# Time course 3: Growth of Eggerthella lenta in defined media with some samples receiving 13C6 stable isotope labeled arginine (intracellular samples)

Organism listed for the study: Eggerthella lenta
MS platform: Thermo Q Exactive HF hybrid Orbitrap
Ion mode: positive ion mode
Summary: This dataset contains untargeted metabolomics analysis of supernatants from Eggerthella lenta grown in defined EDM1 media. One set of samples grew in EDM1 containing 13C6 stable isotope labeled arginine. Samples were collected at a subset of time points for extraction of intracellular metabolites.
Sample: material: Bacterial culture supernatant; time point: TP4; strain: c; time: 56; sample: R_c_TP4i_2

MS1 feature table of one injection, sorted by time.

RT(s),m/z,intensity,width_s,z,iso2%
514,218.2120,4.2e4,8,-,-
515,147.0766,5.7e5,3,-,-
515,70.0653,3.2e5,13,-,-
515,130.0501,3.2e5,4,-,-
515,258.1103,3.1e5,3,-,-
515,233.1068,2.8e5,6,-,-
515,286.9939,2.4e5,7,-,-
515,122.0813,2.1e5,9,-,-
515,142.0040,2.0e5,59,-,-
515,188.0352,1.8e5,4,-,-
515,190.1186,1.0e5,3,-,-
515,391.0288,8.1e4,6,-,-
515,267.0123,6.9e4,7,-,-
515,529.0167,5.4e4,4,-,-
515,139.0504,5.3e4,20,-,-
515,168.0492,4.9e4,4,-,-
515,206.0669,4.6e4,57,-,-
515,265.0122,5.3e5,5,-,-
515,346.0097,2.0e5,4,-,-
515,83.0605,2.0e5,4,-,-
515,370.0549,1.7e5,4,-,-
515,121.0875,1.7e5,5,-,-
515,264.0046,1.6e5,5,-,-
515,107.0470,1.6e5,3,-,-
515,102.0551,1.5e5,20,-,-
515,372.0552,1.4e5,5,-,-
515,165.0966,1.0e5,5,-,-
515,70.0289,9.7e4,4,-,-
515,414.0189,8.7e4,7,-,-
515,372.1703,8.5e4,4,-,-
515,174.1279,6.8e4,63,-,-
515,374.0507,6.1e4,4,-,-
515,144.0059,5.5e4,3,-,-
515,198.1237,4.7e4,3,-,-
515,275.1714,4.7e4,3,-,-
515,288.9943,4.5e4,6,-,-
515,552.9997,4.0e4,4,-,-
516,182.1234,3.5e5,5,-,-
516,214.0290,2.3e5,5,-,-
516,369.0466,2.3e5,4,-,-
516,105.0449,1.9e5,23,-,-
516,175.1192,1.9e5,6,-,-
516,182.0927,1.8e5,4,-,-
516,319.1325,1.7e5,3,-,-
516,392.0367,1.3e5,5,-,-
516,394.0376,8.9e4,5,-,-
516,451.0525,7.3e4,4,-,-
516,77.0374,7.1e4,8,-,-
516,192.1019,6.7e4,31,-,-
516,235.0018,6.5e4,5,-,-
516,182.0816,5.6e4,4,-,-
516,556.0949,5.2e4,4,-,-
516,78.0422,4.7e4,8,-,-
516,473.0343,4.5e4,4,-,-
516,633.0514,4.4e4,4,-,-
516,87.0441,4.0e4,5,-,-
517,156.0770,1.9e5,5,-,-
517,119.0856,6.7e4,13,-,-
517,138.1141,2.3e5,6,-,-
517,198.1815,1.5e5,8,-,-
517,252.0455,4.8e4,9,-,-
517,133.0977,4.1e4,8,-,-
518,150.0140,3.8e5,10,-,-
518,214.1123,2.5e5,16,-,-
518,257.9469,6.6e4,8,-,-
518,331.1982,4.7e4,4,-,-
518,550.9985,4.1e4,5,-,-
518,441.2981,3.9e4,5,-,-
519,364.9374,4.8e4,5,-,-
520,120.0657,6.2e5,15,-,-
520,263.1356,1.3e5,3,-,-
520,216.0810,1.1e5,17,-,-
520,215.0790,8.3e4,6,-,-
520,279.9282,6.1e4,9,-,-
520,196.2187,6.1e4,8,-,-
520,217.9285,5.4e4,4,-,-
520,277.0385,5.2e4,7,-,-
520,195.9464,4.1e4,6,-,-
521,231.1456,3.1e5,4,-,-
521,214.0568,1.4e5,6,-,-
521,214.1219,1.1e5,4,-,-
521,159.0267,5.6e4,22,-,-
521,228.2330,5.1e4,6,-,-
521,207.9759,4.1e4,6,-,-
521,90.0551,5.3e5,22,1,-
521,61.0399,1.6e5,16,-,-
521,227.9569,1.5e5,6,-,-
521,111.0918,1.1e5,40,-,-
521,77.0373,7.7e4,3,-,-
521,249.9393,5.7e4,3,-,-
521,214.1350,5.6e4,11,-,-
521,213.9704,4.4e4,7,-,-
522,198.1962,6.6e4,5,-,-
522,196.1837,6.5e4,40,-,-
522,148.0606,5.4e5,3,1,-
522,214.0325,3.4e5,48,-,-
522,196.1592,2.3e5,68,-,-
522,216.0740,6.2e4,8,-,-
522,190.1231,4.9e4,70,-,-
522,213.8692,4.7e4,4,-,-
522,192.0242,3.9e4,2,-,-
523,198.1770,2.4e5,14,-,-
523,214.0638,1.3e5,11,-,-
523,142.9482,9.1e4,8,-,-
523,200.1917,8.8e4,102,-,-
524,237.1603,9.0e4,4,-,-
524,196.1562,8.6e4,7,-,-
524,214.0448,6.7e4,4,-,-
525,87.0918,3.1e5,11,-,-
525,165.0638,5.7e4,15,-,-
526,60.0446,3.7e5,8,-,-
526,182.1234,3.3e5,4,-,-
526,88.0758,2.0e5,27,-,-
526,214.0286,1.7e5,3,-,-
526,204.1050,1.0e5,3,-,-
526,197.1678,9.2e4,28,-,-
526,298.0101,8.4e4,4,-,-
526,214.9773,8.2e4,8,-,-
526,219.0481,5.6e4,39,-,-
526,540.3315,5.0e4,11,-,-
526,214.0603,5.4e5,3,-,-
526,113.0710,4.4e5,4,-,-
526,373.1811,4.1e5,3,-,-
526,70.0653,3.3e5,8,-,-
526,181.1390,2.8e5,3,-,-
526,120.1035,2.7e5,17,-,-
526,220.0668,2.6e5,4,-,-
526,351.1990,2.6e5,3,-,-
526,271.0491,1.6e5,4,-,-
526,114.0551,1.4e5,19,-,-
526,86.0601,1.4e5,25,-,-
526,165.0967,1.3e5,3,-,-
526,177.1001,1.3e5,3,-,-
526,405.1184,1.1e5,3,-,-
526,427.1003,7.4e4,3,-,-
526,133.0972,7.3e4,3,-,-
526,199.0824,7.3e4,3,-,-
526,395.1633,6.9e4,4,-,-
526,130.0976,6.4e4,4,-,-
526,230.0225,5.5e4,3,-,-
526,141.0659,5.1e4,6,-,-
526,218.1532,4.9e4,18,-,-
526,181.1201,4.8e4,5,-,-
526,112.0758,4.1e4,24,-,-
527,74.0601,1.6e5,4,-,-
527,250.1779,6.0e4,16,-,-
527,155.1180,4.2e4,47,-,-
527,327.9996,3.8e4,4,-,-
528,213.2132,1.4e5,8,-,-
528,357.0433,4.0e4,2,-,-
529,61.0399,1.4e5,8,-,-
529,119.0857,7.5e4,9,-,-
529,157.0838,6.5e4,16,-,-
529,215.1757,6.3e4,3,-,-
529,97.0397,4.1e4,10,-,-
529,78.0423,6.4e4,11,-,-
529,132.1045,6.4e4,5,-,-
530,131.1293,4.4e5,4,1,-
530,214.2104,4.5e4,4,-,-
531,214.1487,2.8e5,2,-,-
531,114.1027,6.3e4,3,-,-
531,220.8916,4.2e4,4,-,-
531,214.0293,2.5e5,4,-,-
531,106.0500,2.5e5,12,-,-
531,74.0601,1.4e5,4,-,-
531,214.1194,8.1e4,5,-,-
532,159.9694,1.2e5,36,-,-
532,107.9669,7.5e4,7,-,-
532,139.9634,5.6e4,24,-,-
532,121.9662,4.8e4,11,-,-
533,186.9813,1.1e5,32,-,-
533,196.2197,6.5e4,43,-,-
533,214.0390,6.1e4,8,-,-
533,144.9824,6.0e5,18,1,54
533,74.0601,1.5e5,2,-,-
533,214.0537,8.1e4,6,-,-
533,164.9302,5.0e4,8,-,-
534,114.0915,3.5e5,80,-,-
534,184.9856,2.8e5,31,-,-
534,61.0399,1.4e5,5,-,-
534,203.1500,1.1e5,4,-,-
534,140.9959,9.6e4,41,-,-
534,228.1967,1.5e5,45,-,-
534,186.9565,5.8e4,6,-,-
534,584.3583,4.5e4,18,-,-
534,214.3120,4.0e4,4,-,-
535,196.1802,1.9e5,22,-,-
535,196.1783,1.9e5,7,-,-
535,158.9614,5.1e4,4,-,-
536,214.1122,2.1e5,9,-,-
536,195.1228,4.9e4,17,-,-
536,162.9071,4.7e4,3,-,-
537,90.0551,5.0e5,8,-,-
537,120.0657,4.6e5,30,-,-
537,93.0739,9.8e4,77,-,-
537,196.1210,6.4e4,8,-,-
537,119.0856,6.3e4,5,-,-
537,214.1507,1.8e5,7,-,-
537,214.1191,1.0e5,10,-,-
537,214.0569,6.1e4,8,-,-
